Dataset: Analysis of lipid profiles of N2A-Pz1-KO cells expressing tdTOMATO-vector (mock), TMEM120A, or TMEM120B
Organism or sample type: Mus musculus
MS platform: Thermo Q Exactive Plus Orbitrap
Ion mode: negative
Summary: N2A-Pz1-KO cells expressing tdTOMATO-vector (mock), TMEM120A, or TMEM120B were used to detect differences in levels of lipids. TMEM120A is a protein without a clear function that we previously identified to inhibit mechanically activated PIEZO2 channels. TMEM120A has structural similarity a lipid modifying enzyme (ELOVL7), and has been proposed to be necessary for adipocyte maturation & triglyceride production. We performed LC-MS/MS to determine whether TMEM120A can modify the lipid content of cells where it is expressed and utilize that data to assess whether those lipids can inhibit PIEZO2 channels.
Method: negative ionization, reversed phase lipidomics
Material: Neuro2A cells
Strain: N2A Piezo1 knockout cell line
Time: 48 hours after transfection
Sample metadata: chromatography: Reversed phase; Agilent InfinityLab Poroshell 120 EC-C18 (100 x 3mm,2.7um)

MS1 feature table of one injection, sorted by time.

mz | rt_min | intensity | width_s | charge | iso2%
903.8051 | 16.81 | 2.4e5 | 12 | 1 | 21
283.2560 | 16.82 | 7.3e4 | 8 | - | -
930.8883 | 16.84 | 1.8e5 | 12 | 1 | 22
480.3266 | 16.84 | 6.1e4 | 161 | - | -
801.8455 | 16.84 | 6.0e4 | 24 | 1 | -
426.8767 | 16.85 | 1.7e5 | 374 | - | -
429.0536 | 16.85 | 1.0e5 | 16 | - | -
278.1844 | 16.85 | 6.9e4 | 164 | - | -
1021.8682 | 16.88 | 1.9e5 | 14 | - | -
956.9059 | 16.88 | 1.7e5 | 10 | 1 | 31
981.8744 | 16.89 | 8.8e4 | 10 | 1 | 36
286.0390 | 16.89 | 7.2e4 | 3 | - | -
417.2105 | 16.90 | 6.6e4 | 141 | - | -
313.1646 | 16.92 | 7.6e4 | 243 | - | -
299.2017 | 16.92 | 7.2e4 | 137 | - | -
1022.8717 | 16.93 | 1.4e5 | 12 | 1 | -
1007.8894 | 16.94 | 6.4e4 | 12 | 1 | -
291.9888 | 16.94 | 6.3e4 | 186 | - | -
429.0537 | 16.96 | 8.8e4 | 9 | 1 | -
829.8765 | 16.98 | 9.4e4 | 24 | - | -
255.2260 | 16.98 | 8.0e4 | 59 | - | -
283.2563 | 16.98 | 7.5e4 | 20 | - | -
830.8793 | 17.06 | 6.1e4 | 21 | - | -
429.0539 | 17.08 | 9.6e4 | 13 | - | -
286.0390 | 17.09 | 8.7e4 | 5 | - | -
213.1497 | 17.09 | 8.3e4 | 282 | - | -
830.8466 | 17.11 | 9.4e4 | 12 | - | -
890.8691 | 17.11 | 7.2e4 | 10 | 1 | -
815.8611 | 17.12 | 6.0e4 | 25 | - | -
905.8207 | 17.13 | 1.1e5 | 10 | 1 | 23
286.0389 | 17.16 | 6.7e4 | 4 | - | -
201.0256 | 17.19 | 4.0e5 | 54 | - | -
958.9215 | 17.24 | 8.6e4 | 12 | 1 | 28
201.0256 | 17.25 | 4.2e5 | 4 | - | -
417.3222 | 17.33 | 1.1e5 | 393 | - | -
283.2724 | 17.33 | 6.8e4 | 176 | - | -
201.0256 | 17.34 | 4.5e5 | 7 | - | -
429.0541 | 17.35 | 1.2e5 | 14 | 1 | -
257.2399 | 17.42 | 1.7e5 | 176 | - | -
342.0914 | 17.42 | 9.2e4 | 367 | - | -
343.1240 | 17.43 | 1.7e5 | 410 | - | -
1053.8874 | 17.43 | 1.0e5 | 10 | 1 | 38
286.0391 | 17.43 | 8.8e4 | 17 | - | -
211.1340 | 17.46 | 6.5e4 | 221 | - | -
315.0565 | 17.47 | 2.2e5 | 406 | - | -
246.0384 | 17.47 | 6.1e4 | 19 | - | -
207.0103 | 17.48 | 1.5e5 | 92 | 1 | -
313.1915 | 17.48 | 6.6e4 | 12 | - | -
399.2516 | 17.49 | 1.7e5 | 19 | 1 | -
368.2417 | 17.49 | 1.3e5 | 16 | - | -
286.0391 | 17.49 | 9.1e4 | 8 | - | -
239.0956 | 17.49 | 7.0e4 | 19 | - | -
261.0668 | 17.49 | 6.3e4 | 15 | - | -
242.1763 | 17.52 | 5.2e5 | 286 | 1 | -
288.0306 | 17.52 | 5.1e5 | 489 | - | -
858.8795 | 17.52 | 3.9e5 | 13 | 1 | 20
427.2830 | 17.52 | 1.4e5 | 277 | - | -
340.2103 | 17.52 | 1.2e5 | 17 | - | -
894.8556 | 17.52 | 1.2e5 | 11 | 1 | 23
921.8741 | 17.52 | 7.8e4 | 15 | 1 | -
341.2227 | 17.52 | 6.0e4 | 15 | - | -
871.9250 | 17.52 | 6.0e4 | 23 | - | -
918.8997 | 17.53 | 3.6e5 | 11 | 1 | 22
341.0923 | 17.53 | 9.3e4 | 391 | - | -
315.0928 | 17.53 | 8.8e4 | 122 | - | -
429.0538 | 17.53 | 8.0e4 | 4 | - | -
266.0516 | 17.54 | 2.6e5 | 311 | - | -
283.2561 | 17.56 | 8.1e4 | 63 | - | -
289.0305 | 17.56 | 6.7e4 | 93 | - | -
343.0513 | 17.56 | 6.1e4 | 185 | - | -
233.1031 | 17.57 | 6.7e4 | 166 | - | -
228.1605 | 17.58 | 6.1e4 | 58 | - | -
345.0845 | 17.60 | 6.5e4 | 389 | - | -
479.3229 | 17.61 | 2.3e5 | 421 | - | -
286.0389 | 17.63 | 8.1e4 | 3 | - | -
432.8678 | 17.64 | 1.1e5 | 320 | - | -
315.2540 | 17.64 | 7.1e4 | 200 | - | -
286.0390 | 17.68 | 8.9e4 | 6 | - | -
204.0359 | 17.69 | 4.3e5 | 118 | - | -
271.2280 | 17.69 | 6.9e4 | 182 | - | -
255.2260 | 17.70 | 8.3e4 | 67 | - | -
429.0542 | 17.73 | 1.4e5 | 13 | - | -
350.1254 | 17.73 | 9.7e4 | 379 | - | -
239.1290 | 17.78 | 1.1e5 | 38 | - | -
255.2400 | 17.80 | 7.6e4 | 197 | - | -
467.2439 | 17.84 | 2.8e5 | 441 | - | -
239.1289 | 17.94 | 9.0e4 | 3 | - | -
285.2711 | 17.95 | 2.0e5 | 349 | - | -
239.1290 | 18.00 | 9.0e4 | 8 | - | -
621.9225 | 18.08 | 6.6e4 | 190 | - | -
286.0391 | 18.13 | 1.1e5 | 25 | - | -
344.0917 | 18.23 | 1.0e5 | 329 | - | -
468.2473 | 18.23 | 9.3e4 | 363 | - | -
283.2561 | 18.23 | 6.8e4 | 17 | - | -
286.0391 | 18.24 | 1.1e5 | 8 | - | -
239.1290 | 18.37 | 1.0e5 | 34 | - | -
286.0391 | 18.38 | 1.1e5 | 15 | - | -
283.2561 | 18.40 | 6.9e4 | 20 | - | -
403.2643 | 18.55 | 6.6e4 | 74 | - | -
286.0391 | 18.60 | 9.8e4 | 7 | - | -
